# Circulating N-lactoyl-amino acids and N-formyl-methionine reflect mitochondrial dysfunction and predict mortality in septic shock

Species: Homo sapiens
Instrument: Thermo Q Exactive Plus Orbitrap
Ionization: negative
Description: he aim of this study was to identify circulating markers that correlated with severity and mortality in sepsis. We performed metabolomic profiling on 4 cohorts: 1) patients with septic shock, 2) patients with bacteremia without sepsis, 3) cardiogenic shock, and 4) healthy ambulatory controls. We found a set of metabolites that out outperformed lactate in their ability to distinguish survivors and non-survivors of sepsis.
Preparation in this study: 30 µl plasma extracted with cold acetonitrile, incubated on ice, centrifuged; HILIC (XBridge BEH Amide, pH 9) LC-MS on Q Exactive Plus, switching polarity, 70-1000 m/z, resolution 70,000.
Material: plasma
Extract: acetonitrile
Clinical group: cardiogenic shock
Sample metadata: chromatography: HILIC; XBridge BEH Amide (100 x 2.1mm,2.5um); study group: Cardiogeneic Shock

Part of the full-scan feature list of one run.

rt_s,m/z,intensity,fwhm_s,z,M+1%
90,505.208,6.6e4,5,-,-
90,424.243,6.0e4,5,-,-
90,181.123,5.6e4,7,-,-
91,193.123,8.5e5,6,1,13
91,241.181,7.6e5,7,1,14
91,236.105,7.3e5,6,1,14
91,183.139,7.1e5,6,1,10
91,221.155,5.3e5,8,1,12
91,499.234,4.9e5,5,-,-
91,431.207,4.8e5,5,-,-
91,173.072,3.9e5,9,-,-
91,823.561,3.3e5,7,-,-
91,243.196,3.1e5,7,-,-
91,331.192,3.0e5,7,1,30
91,838.560,2.8e5,5,1,39
91,826.597,1.9e5,8,-,-
91,404.208,1.8e5,6,-,-
91,847.559,1.8e5,7,-,-
91,191.108,1.6e5,9,-,-
91,851.595,1.5e5,7,-,-
91,849.574,1.2e5,5,-,-
91,571.437,1.1e5,8,-,-
91,152.986,9.4e4,8,-,-
91,222.992,9.0e4,8,-,-
91,242.985,7.3e4,18,-,-
91,269.140,5.9e4,6,-,-
91,265.181,5.4e4,8,-,-
91,491.229,5.3e4,6,-,-
92,239.165,5.6e5,6,1,14
92,219.114,4.5e5,7,1,15
92,774.544,4.2e5,6,1,52
92,200.039,4.1e5,8,-,-
92,473.363,3.8e5,8,1,33
92,772.529,3.6e5,6,1,50
92,825.577,2.4e5,8,-,-
92,519.406,1.7e5,8,1,34
92,220.146,1.6e5,5,-,-
92,447.349,1.3e5,8,-,-
92,589.447,1.2e5,7,-,-
92,147.118,9.2e4,7,-,-
92,545.421,7.2e4,9,-,-
92,225.113,6.7e4,9,-,-
92,116.934,4.6e4,9,-,-
92,255.114,3.4e4,12,-,-
93,750.544,8.6e5,5,1,41
93,722.513,8.0e5,5,1,46
93,790.537,7.9e5,6,1,53
93,591.463,5.8e5,8,1,35
93,90.734,3.9e5,6,-,-
93,814.560,3.4e5,7,1,46
93,163.076,3.1e5,9,-,-
93,724.528,3.0e5,5,-,-
93,443.317,1.8e5,6,-,-
93,90.845,1.7e5,6,-,-
93,517.390,1.6e5,7,1,33
93,830.590,1.3e5,8,1,50
93,135.056,1.3e5,9,-,-
93,521.421,1.1e5,12,1,49
93,162.056,1.1e5,7,-,-
93,491.374,1.0e5,9,1,46
93,471.348,8.7e4,9,-,-
93,137.001,7.9e4,6,-,-
93,93.848,6.3e4,6,-,-
93,146.926,5.3e4,12,-,-
93,162.020,5.1e4,7,-,-
93,236.971,3.9e4,22,-,-
93,373.275,3.7e4,6,-,-
94,740.524,8.6e5,5,1,45
94,180.103,5.9e5,5,-,-
94,429.301,4.3e5,6,-,-
94,425.255,4.0e5,6,1,26
94,827.594,2.6e5,11,1,40
94,387.185,2.0e5,7,-,-
94,284.223,1.8e5,5,-,-
94,171.012,1.7e5,7,-,-
94,726.545,1.7e5,6,-,-
94,802.560,1.6e5,5,1,47
94,342.265,1.2e5,6,-,-
94,79.957,1.2e5,8,-,-
94,467.374,1.2e5,7,-,-
94,567.463,1.2e5,8,1,33
94,137.007,9.8e4,7,-,-
94,439.343,9.0e4,8,-,-
94,493.390,8.1e4,8,-,-
94,90.732,8.1e4,7,-,-
94,419.317,7.8e4,8,-,-
94,565.448,7.2e4,7,-,-
94,609.474,7.1e4,6,-,-
94,269.628,7.0e4,6,-,-
94,80.965,6.6e4,5,-,-
94,90.958,6.4e4,7,-,-
94,257.212,5.5e4,6,-,-
95,215.165,8.5e5,5,-,-
95,167.108,6.3e5,6,1,10
95,85.004,6.3e5,13,-,-
95,279.614,5.1e5,6,2,24
95,155.108,2.1e5,6,-,-
95,539.432,2.0e5,6,1,37
95,128.035,1.7e5,11,-,-
95,315.254,1.5e5,5,-,-
95,445.190,1.3e5,7,-,-
95,194.045,1.2e5,5,-,-
95,313.239,1.1e5,6,-,-
95,463.343,1.1e5,11,-,-
95,489.359,1.1e5,11,-,-
95,267.091,9.0e4,62,-,-
95,465.358,8.7e4,7,-,-
95,389.270,8.2e4,5,-,-
95,437.327,7.6e4,6,-,-
95,217.062,6.5e4,7,-,-
95,533.385,5.4e4,5,-,-
95,195.033,4.3e4,5,-,-
97,151.040,8.5e5,5,-,-
97,101.025,8.2e5,8,1,5
97,163.040,7.9e5,5,-,-
97,98.025,7.0e5,7,-,-
97,221.082,6.4e5,4,-,-
97,509.289,6.0e5,4,-,-
97,537.416,5.3e5,6,1,31
97,199.098,4.5e5,6,-,-
97,205.134,4.5e5,5,-,-
97,861.550,3.9e5,5,1,50
97,507.273,3.8e5,4,-,-
97,170.074,3.6e5,5,-,-
97,227.997,3.2e5,6,-,-
97,183.103,2.9e5,7,-,-
97,280.622,2.6e5,5,2,29
97,211.134,2.4e5,4,-,-
97,241.087,2.4e5,5,-,-
97,158.037,2.4e5,5,-,-
97,253.145,2.2e5,8,-,-
97,169.066,2.2e5,4,-,-
97,233.067,2.2e5,5,-,-
97,185.097,2.1e5,5,-,-
97,327.218,2.1e5,5,-,-
97,121.102,2.0e5,5,-,-
97,833.519,1.8e5,5,-,-
97,201.150,1.8e5,4,-,-
97,787.597,1.7e5,6,-,-
97,173.118,1.6e5,8,-,-
97,857.519,1.5e5,4,-,-
97,311.223,1.4e5,5,-,-
97,509.385,1.4e5,6,-,-
97,859.533,1.4e5,4,-,-
97,265.075,1.3e5,21,-,-
97,82.954,1.2e5,5,-,-
97,325.202,1.1e5,5,-,-
97,209.118,1.1e5,12,-,-
97,199.134,1.1e5,5,-,-
97,461.328,9.3e4,6,-,-
97,535.400,9.2e4,6,-,-
97,173.061,8.5e4,5,-,-
97,511.401,7.5e4,5,-,-
97,197.049,6.3e4,11,-,-
97,287.223,6.0e4,9,-,-
97,219.077,4.6e4,9,-,-
98,215.012,8.5e5,5,-,-
98,761.581,5.1e5,6,1,43
98,759.566,4.5e5,5,1,48
98,129.104,2.8e5,4,-,-
98,498.290,2.1e5,4,-,-
98,733.550,1.6e5,6,-,-
98,423.240,1.5e5,14,-,-
98,132.868,1.1e5,25,-,-
98,224.971,8.4e4,7,-,-
98,178.033,5.0e4,7,-,-
98,134.865,4.9e4,8,-,-
98,208.976,3.9e4,7,-,-
99,130.974,5.4e5,9,-,-
99,89.025,4.9e5,18,-,-
99,85.030,3.0e5,15,-,-
99,439.374,1.1e5,6,-,-
99,263.129,1.1e5,13,-,-
99,886.617,1.0e5,5,1,56
99,138.056,8.2e4,11,-,-
99,207.066,7.3e4,4,-,-
99,125.036,6.9e4,11,-,-
99,869.675,6.4e4,20,-,-
99,129.859,6.0e4,11,-,-
99,128.260,5.8e4,13,-,-
99,134.061,4.8e4,6,-,-
99,139.076,3.7e4,15,-,-
99,745.570,3.6e4,6,-,-
99,134.047,3.6e4,58,-,-
100,141.092,5.1e5,18,1,9
100,211.059,4.8e5,17,-,-
100,177.040,3.1e5,11,-,-
100,247.082,1.2e5,11,-,-
100,222.114,9.9e4,5,-,-
100,178.051,6.3e4,12,-,-
100,888.632,5.8e4,6,-,-
100,628.362,5.6e4,6,-,-
100,424.198,3.8e4,7,-,-
101,602.346,8.7e5,6,1,33
101,416.063,8.6e5,11,-,-
101,565.362,6.0e5,5,1,28
101,563.347,5.9e5,6,1,30
101,604.363,3.7e5,6,1,35
101,353.067,3.4e5,6,1,11
101,626.346,2.8e5,6,1,29
101,585.331,1.9e5,5,-,-
101,209.082,1.3e5,20,-,-
101,389.044,1.2e5,5,-,-
101,481.281,1.2e5,5,-,-
101,652.420,1.2e5,5,-,-
101,650.403,9.1e4,5,-,-
101,372.073,8.7e4,6,-,-
101,309.078,8.7e4,5,-,-
101,128.071,7.7e4,15,-,-
101,587.346,6.9e4,5,-,-
101,585.353,6.7e4,5,-,-
101,200.093,6.2e4,8,-,-
101,85.066,6.0e4,14,-,-
101,487.328,5.7e4,5,-,-
101,197.082,5.2e4,12,-,-
101,77.015,3.7e4,6,-,-
102,449.255,5.1e5,4,1,28
102,556.326,3.9e5,6,-,-
102,134.894,3.1e5,15,-,-
102,526.295,2.8e5,5,1,35
102,568.362,2.5e5,5,1,30
102,130.066,2.2e5,6,-,-
102,581.321,1.9e5,6,1,21
102,648.388,1.5e5,6,-,-
102,129.073,1.5e5,7,-,-
102,564.331,1.0e5,4,-,-
102,504.309,9.6e4,5,-,-
102,512.250,9.0e4,4,-,-
102,136.891,8.9e4,18,-,-
102,129.066,8.3e4,12,-,-
102,506.325,6.5e4,5,-,-
102,123.902,6.4e4,33,-,-
102,409.236,5.9e4,6,-,-
102,92.025,5.4e4,21,-,-
102,426.214,3.8e4,8,-,-
102,418.059,3.4e4,8,-,-
102,313.079,3.0e4,30,-,-
102,121.999,2.7e4,8,-,-
104,255.631,7.7e5,6,2,25
104,480.309,6.8e5,5,1,34
104,478.294,6.4e5,6,1,23
104,624.388,4.2e5,7,1,44
104,557.321,4.2e5,6,1,26
104,552.331,2.9e5,6,1,33
104,540.330,2.4e5,6,1,30
104,502.296,2.0e5,5,1,30
104,328.162,1.9e5,6,-,-
104,110.958,9.6e4,11,-,-
104,576.331,8.6e4,5,-,-
104,512.269,5.8e4,5,-,-
104,161.913,5.3e4,9,-,-
104,535.315,4.7e4,5,-,-
104,158.989,3.2e4,50,-,-
105,129.039,1.5e5,13,-,-
105,540.366,7.7e4,5,-,-
105,498.263,4.7e4,5,-,-
105,821.566,4.6e4,13,-,-
106,129.052,5.3e5,8,-,-
106,847.581,4.7e4,6,-,-
106,398.123,4.3e4,11,-,-
106,802.579,3.3e4,13,-,-
106,215.994,2.7e4,44,-,-
106,143.991,2.7e4,18,-,-
107,452.278,2.7e5,7,1,25
107,214.033,1.3e5,13,-,-
107,526.315,9.9e4,6,-,-
107,819.552,8.1e4,12,1,52
107,191.056,6.7e4,11,-,-
107,162.940,5.6e4,9,-,-
107,212.062,5.2e4,13,-,-
107,129.860,4.5e4,8,-,-
107,843.658,3.6e4,20,-,-
107,425.123,2.9e4,12,-,-
107,84.029,2.6e4,8,-,-
108,179.057,4.3e5,12,1,6
108,281.101,2.4e5,8,1,15
108,885.549,1.9e5,7,-,-
108,129.008,1.4e5,8,-,-
108,216.078,9.1e4,17,-,-
108,733.550,8.9e4,6,-,-
108,109.041,8.7e4,62,-,-
108,203.997,7.5e4,13,-,-
108,249.059,6.3e4,18,-,-
108,227.033,5.9e4,17,-,-
108,87.006,5.9e4,10,-,-
108,474.262,5.0e4,8,-,-
108,764.558,4.3e4,5,-,-
108,871.690,4.3e4,36,-,-
108,298.116,4.2e4,11,-,-
108,297.075,3.8e4,5,-,-
108,870.677,3.8e4,18,-,-
108,223.065,3.6e4,6,-,-
108,461.124,3.5e4,8,-,-
110,129.006,2.5e5,6,-,-
110,394.056,2.2e5,10,1,14
110,263.023,1.8e5,16,-,-
110,153.019,8.1e4,17,-,-
110,177.103,5.0e4,12,-,-
110,196.942,4.4e4,11,-,-
110,307.103,4.1e4,6,-,-
110,391.041,3.6e4,8,-,-
110,135.895,3.2e4,11,-,-
110,427.270,2.9e4,10,-,-
110,94.030,2.7e4,50,-,-
110,213.038,2.7e4,6,-,-
111,300.131,3.0e5,7,-,-
111,233.064,1.3e5,8,-,-
111,169.048,1.2e5,10,-,-
111,171.986,1.1e5,7,-,-
111,389.044,8.7e4,8,-,-
111,229.046,6.4e4,8,-,-
111,198.997,5.7e4,7,-,-
111,101.981,5.6e4,10,-,-
111,281.977,3.1e4,12,-,-
111,389.270,2.7e4,18,-,-
111,158.090,2.6e4,27,-,-
112,113.097,8.2e5,19,1,9
112,116.043,7.7e5,5,-,-
112,117.030,5.3e5,12,-,-
112,170.068,4.9e5,11,1,6
112,179.995,2.3e5,18,1,14
112,171.103,1.5e5,29,-,-
112,223.984,1.4e5,16,1,14
112,115.023,1.2e5,12,-,-
112,446.087,1.2e5,7,-,-
112,115.035,7.8e4,15,-,-
112,439.374,4.7e4,8,-,-
112,288.105,4.4e4,7,-,-
112,115.034,3.7e4,12,-,-
112,119.947,3.3e4,13,-,-
112,233.041,3.2e4,6,-,-
112,147.012,2.8e4,13,-,-
112,833.519,2.8e4,6,-,-
112,225.186,2.7e4,9,-,-
113,130.066,2.5e5,17,-,-
113,285.095,1.8e5,7,-,-
113,331.061,1.5e5,11,-,-
113,124.052,1.5e5,12,-,-
113,164.035,1.2e5,13,-,-
113,127.076,1.0e5,23,-,-
113,367.037,8.9e4,11,-,-
113,295.807,8.9e4,64,-,-
113,268.997,8.6e4,13,-,-
113,213.044,7.9e4,11,-,-
113,150.002,7.4e4,16,-,-
113,199.018,6.4e4,11,-,-
113,136.003,6.2e4,17,-,-
113,267.084,5.5e4,6,-,-
113,211.084,3.7e4,10,-,-
113,449.098,3.0e4,5,-,-
113,329.649,2.8e4,10,-,-
113,157.050,2.6e4,16,-,-
114,188.072,2.0e5,20,-,-
114,222.992,1.3e5,12,-,-
114,286.116,1.1e5,10,-,-
114,133.050,6.8e4,11,-,-
114,149.061,6.6e4,20,-,-
114,243.992,6.6e4,15,-,-
114,172.088,6.4e4,17,-,-
114,391.286,5.7e4,27,-,-
114,183.066,5.1e4,18,-,-
114,162.020,3.4e4,13,-,-
114,818.554,3.4e4,22,-,-
114,566.365,3.2e4,11,-,-
114,98.036,3.0e4,15,-,-
116,112.052,1.7e5,26,-,-
116,160.040,8.1e4,15,-,-
116,213.017,6.9e4,11,-,-
116,83.036,5.5e4,7,-,-
116,208.042,5.2e4,10,-,-
116,584.357,4.8e4,13,-,-
116,846.583,3.1e4,9,-,-
116,121.041,3.0e4,9,-,-
116,271.094,2.8e4,9,-,-
116,369.034,2.8e4,9,-,-
117,171.056,8.3e4,33,-,-
117,175.025,4.3e4,7,-,-
117,154.947,3.0e4,12,-,-
118,87.045,4.7e5,20,-,-
118,116.928,3.0e5,15,-,-
118,206.045,1.9e5,10,-,-
118,145.087,1.3e5,23,-,-
118,182.032,5.5e4,12,-,-
118,208.061,5.3e4,15,-,-
118,186.077,5.0e4,18,-,-
118,197.093,4.4e4,13,-,-
118,100.986,4.2e4,10,-,-
118,253.069,3.7e4,10,-,-
118,166.984,3.7e4,13,-,-
118,169.087,3.4e4,22,-,-
118,143.035,3.2e4,10,-,-
118,171.066,3.1e4,13,-,-
118,219.025,2.9e4,7,-,-
118,183.027,2.7e4,10,-,-
118,165.019,2.6e4,17,-,-
119,155.002,8.6e5,106,1,3
119,94.981,7.4e5,17,-,-
119,206.049,5.8e5,13,1,9
119,168.053,2.3e5,15,-,-
119,172.958,2.2e5,13,-,-
